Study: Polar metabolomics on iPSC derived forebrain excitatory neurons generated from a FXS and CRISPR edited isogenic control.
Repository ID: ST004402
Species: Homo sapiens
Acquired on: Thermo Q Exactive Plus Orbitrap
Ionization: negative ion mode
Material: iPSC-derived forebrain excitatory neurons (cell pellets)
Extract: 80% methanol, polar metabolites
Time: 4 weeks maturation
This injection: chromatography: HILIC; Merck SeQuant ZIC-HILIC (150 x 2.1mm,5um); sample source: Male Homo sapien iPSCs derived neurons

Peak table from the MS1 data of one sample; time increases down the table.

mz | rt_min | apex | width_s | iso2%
172.070 | 2.00 | 1.2e5 | 6 | -
871.591 | 2.00 | 1.2e5 | 17 | -
94.040 | 2.00 | 1.2e5 | 6 | -
255.365 | 2.00 | 1.1e5 | 11 | -
180.077 | 2.00 | 1.1e5 | 6 | -
121.059 | 2.00 | 1.1e5 | 6 | -
331.264 | 2.00 | 1.0e5 | 18 | -
291.161 | 2.00 | 8.1e4 | 10 | -
223.028 | 2.00 | 7.8e4 | 10 | -
122.024 | 2.00 | 6.4e4 | 6 | -
234.100 | 2.00 | 5.9e4 | 4 | -
255.276 | 2.00 | 1.1e5 | 4 | -
233.155 | 2.00 | 1.1e5 | 13 | -
225.186 | 2.00 | 9.5e4 | 10 | -
255.255 | 2.00 | 8.1e4 | 5 | -
350.307 | 2.00 | 7.5e4 | 14 | -
341.306 | 2.00 | 5.6e4 | 10 | -
283.218 | 2.00 | 5.4e4 | 10 | -
648.469 | 2.00 | 4.6e4 | 7 | -
304.236 | 2.00 | 4.4e4 | 10 | -
349.144 | 2.00 | 4.0e4 | 9 | -
249.186 | 2.02 | 2.0e5 | 9 | -
239.201 | 2.02 | 1.4e5 | 11 | -
790.525 | 2.02 | 1.2e5 | 7 | -
311.223 | 2.02 | 1.1e5 | 16 | -
241.144 | 2.02 | 1.1e5 | 23 | -
241.072 | 2.02 | 1.0e5 | 9 | -
250.158 | 2.02 | 9.9e4 | 7 | -
193.072 | 2.02 | 9.8e4 | 10 | -
143.070 | 2.02 | 9.3e4 | 7 | -
247.170 | 2.02 | 8.5e4 | 9 | -
267.197 | 2.02 | 6.5e4 | 13 | -
297.207 | 2.02 | 5.9e4 | 7 | -
229.181 | 2.02 | 5.6e4 | 7 | -
339.182 | 2.02 | 5.4e4 | 9 | -
309.171 | 2.03 | 1.8e5 | 10 | -
556.305 | 2.03 | 1.7e5 | 9 | -
352.322 | 2.03 | 9.6e4 | 14 | -
699.497 | 2.03 | 8.3e4 | 11 | -
299.202 | 2.03 | 6.3e4 | 11 | -
251.166 | 2.03 | 6.2e4 | 11 | -
267.233 | 2.03 | 5.1e4 | 11 | -
341.233 | 2.03 | 4.9e4 | 9 | -
195.138 | 2.05 | 1.6e5 | 13 | -
283.155 | 2.05 | 1.6e5 | 9 | -
167.107 | 2.05 | 9.7e4 | 34 | -
171.102 | 2.05 | 9.6e4 | 10 | -
239.129 | 2.05 | 7.5e4 | 20 | -
357.150 | 2.05 | 5.5e4 | 9 | -
221.154 | 2.05 | 1.9e5 | 14 | -
645.451 | 2.05 | 1.2e5 | 20 | -
236.105 | 2.05 | 5.6e4 | 24 | -
385.166 | 2.07 | 1.8e5 | 10 | -
197.154 | 2.07 | 1.5e5 | 9 | -
255.197 | 2.07 | 1.5e5 | 13 | -
283.192 | 2.07 | 1.4e5 | 9 | -
241.181 | 2.07 | 1.2e5 | 11 | -
257.212 | 2.07 | 1.1e5 | 12 | -
311.150 | 2.07 | 1.0e5 | 11 | -
237.099 | 2.07 | 1.0e5 | 9 | -
401.088 | 2.07 | 6.9e4 | 7 | -
224.057 | 2.07 | 6.2e4 | 6 | -
281.141 | 2.07 | 5.8e4 | 20 | -
231.175 | 2.07 | 5.2e4 | 10 | -
257.176 | 2.07 | 4.8e4 | 14 | -
229.208 | 2.07 | 4.7e4 | 6 | -
325.166 | 2.07 | 4.6e4 | 7 | -
251.129 | 2.07 | 1.3e5 | 11 | -
253.123 | 2.07 | 1.3e5 | 7 | -
362.173 | 2.07 | 1.3e5 | 9 | -
239.165 | 2.07 | 8.4e4 | 11 | -
327.218 | 2.07 | 6.1e4 | 7 | -
329.234 | 2.07 | 5.8e4 | 14 | -
297.171 | 2.07 | 4.9e4 | 7 | -
431.316 | 2.07 | 3.9e4 | 6 | -
281.151 | 2.07 | 3.8e4 | 6 | -
401.160 | 2.09 | 2.1e5 | 7 | -
285.207 | 2.09 | 1.5e5 | 14 | -
554.326 | 2.09 | 1.2e5 | 11 | -
249.126 | 2.09 | 1.1e5 | 7 | -
255.124 | 2.09 | 9.6e4 | 17 | -
468.241 | 2.09 | 4.8e4 | 4 | -
367.065 | 2.09 | 4.6e4 | 4 | -
359.208 | 2.09 | 4.4e4 | 10 | -
254.249 | 2.10 | 1.6e5 | 11 | -
223.134 | 2.10 | 1.5e5 | 16 | -
468.453 | 2.10 | 1.3e5 | 10 | -
647.466 | 2.10 | 1.3e5 | 22 | -
236.142 | 2.10 | 1.3e5 | 9 | -
502.295 | 2.10 | 1.2e5 | 14 | -
315.254 | 2.10 | 9.3e4 | 14 | -
285.134 | 2.10 | 7.9e4 | 20 | -
295.155 | 2.10 | 6.4e4 | 14 | -
251.142 | 2.10 | 6.1e4 | 7 | -
174.980 | 2.12 | 2.1e5 | 9 | -
207.139 | 2.12 | 1.3e5 | 21 | -
235.134 | 2.12 | 1.1e5 | 11 | -
201.089 | 2.12 | 9.4e4 | 6 | -
240.100 | 2.12 | 7.8e4 | 7 | -
97.028 | 2.12 | 7.6e4 | 9 | -
192.077 | 2.12 | 7.5e4 | 6 | -
467.798 | 2.12 | 7.4e4 | 11 | -
182.963 | 2.12 | 6.7e4 | 26 | -
87.041 | 2.12 | 6.7e4 | 6 | -
244.120 | 2.12 | 6.6e4 | 3 | -
279.137 | 2.12 | 5.9e4 | 6 | -
226.084 | 2.12 | 5.2e4 | 4 | -
287.150 | 2.12 | 5.1e4 | 7 | -
242.068 | 2.12 | 4.9e4 | 10 | -
259.095 | 2.12 | 4.6e4 | 4 | -
255.100 | 2.12 | 1.6e5 | 10 | -
252.100 | 2.12 | 1.3e5 | 7 | -
241.084 | 2.12 | 1.3e5 | 7 | -
499.110 | 2.12 | 1.0e5 | 9 | -
263.105 | 2.12 | 5.6e4 | 11 | -
269.176 | 2.12 | 4.8e4 | 10 | -
294.111 | 2.12 | 3.6e4 | 6 | -
616.472 | 2.14 | 1.7e5 | 17 | -
117.033 | 2.14 | 1.3e5 | 10 | -
420.068 | 2.14 | 1.1e5 | 13 | -
236.078 | 2.14 | 8.4e4 | 4 | -
480.309 | 2.14 | 8.2e4 | 10 | -
71.012 | 2.14 | 8.0e4 | 24 | -
255.160 | 2.14 | 7.9e4 | 10 | -
243.196 | 2.14 | 7.6e4 | 12 | -
271.156 | 2.14 | 7.1e4 | 6 | -
301.166 | 2.14 | 5.0e4 | 9 | -
287.186 | 2.14 | 4.4e4 | 7 | -
552.112 | 2.14 | 1.8e5 | 9 | -
527.298 | 2.14 | 1.2e5 | 11 | -
568.055 | 2.14 | 1.2e5 | 14 | -
227.165 | 2.14 | 9.7e4 | 11 | -
490.111 | 2.14 | 6.6e4 | 11 | -
472.140 | 2.14 | 5.7e4 | 7 | -
642.487 | 2.14 | 5.6e4 | 13 | -
271.095 | 2.14 | 4.4e4 | 6 | -
343.212 | 2.14 | 4.2e4 | 11 | -
219.102 | 2.16 | 1.5e5 | 7 | -
225.149 | 2.16 | 1.1e5 | 17 | -
237.113 | 2.16 | 1.1e5 | 9 | -
181.053 | 2.16 | 1.1e5 | 9 | -
267.160 | 2.16 | 9.5e4 | 14 | -
476.278 | 2.16 | 8.1e4 | 9 | -
267.124 | 2.16 | 7.7e4 | 24 | -
229.144 | 2.16 | 6.9e4 | 15 | -
163.112 | 2.16 | 6.7e4 | 22 | -
699.497 | 2.16 | 5.8e4 | 7 | -
241.072 | 2.16 | 4.7e4 | 4 | -
301.129 | 2.16 | 3.9e4 | 6 | -
303.145 | 2.16 | 3.5e4 | 9 | -
468.035 | 2.17 | 1.2e5 | 5 | -
468.233 | 2.17 | 1.2e5 | 7 | -
617.475 | 2.17 | 5.6e4 | 19 | -
299.186 | 2.17 | 5.4e4 | 13 | -
213.149 | 2.19 | 1.9e5 | 11 | -
584.358 | 2.19 | 1.3e5 | 11 | -
155.107 | 2.19 | 1.2e5 | 27 | -
365.140 | 2.19 | 1.2e5 | 13 | -
604.326 | 2.19 | 9.2e4 | 10 | -
225.113 | 2.19 | 8.7e4 | 7 | -
122.024 | 2.19 | 6.7e4 | 14 | -
127.075 | 2.19 | 5.9e4 | 9 | -
752.558 | 2.19 | 5.5e4 | 7 | -
742.541 | 2.19 | 5.3e4 | 10 | -
226.092 | 2.19 | 5.0e4 | 4 | -
273.135 | 2.19 | 1.1e5 | 14 | -
482.756 | 2.19 | 6.9e4 | 11 | -
479.298 | 2.19 | 6.9e4 | 13 | -
433.235 | 2.19 | 6.8e4 | 11 | -
289.130 | 2.19 | 4.5e4 | 7 | -
454.114 | 2.19 | 3.6e4 | 7 | -
583.345 | 2.19 | 3.2e4 | 9 | -
524.300 | 2.19 | 3.0e4 | 6 | -
313.130 | 2.19 | 3.0e4 | 22 | -
580.327 | 2.21 | 1.7e5 | 10 | -
227.092 | 2.21 | 1.7e5 | 14 | -
221.094 | 2.21 | 1.7e5 | 10 | -
165.040 | 2.21 | 1.6e5 | 17 | -
181.086 | 2.21 | 7.3e4 | 11 | -
270.026 | 2.21 | 7.0e4 | 6 | -
135.038 | 2.21 | 6.0e4 | 6 | -
223.097 | 2.21 | 5.9e4 | 16 | -
96.044 | 2.21 | 5.2e4 | 6 | -
224.057 | 2.21 | 4.5e4 | 6 | -
229.109 | 2.21 | 3.9e4 | 6 | -
297.135 | 2.21 | 3.7e4 | 23 | -
450.264 | 2.22 | 1.0e5 | 13 | -
437.267 | 2.22 | 6.0e4 | 10 | -
305.249 | 2.22 | 3.0e4 | 9 | -
199.133 | 2.24 | 1.8e5 | 19 | -
155.070 | 2.24 | 1.6e5 | 20 | -
193.086 | 2.24 | 1.4e5 | 21 | -
482.254 | 2.24 | 1.4e5 | 14 | -
102.055 | 2.24 | 9.6e4 | 66 | -
582.341 | 2.24 | 8.5e4 | 14 | -
287.223 | 2.24 | 8.4e4 | 24 | -
209.082 | 2.24 | 7.6e4 | 9 | -
271.119 | 2.24 | 6.8e4 | 26 | -
186.041 | 2.24 | 6.6e4 | 9 | -
153.091 | 2.24 | 6.6e4 | 7 | -
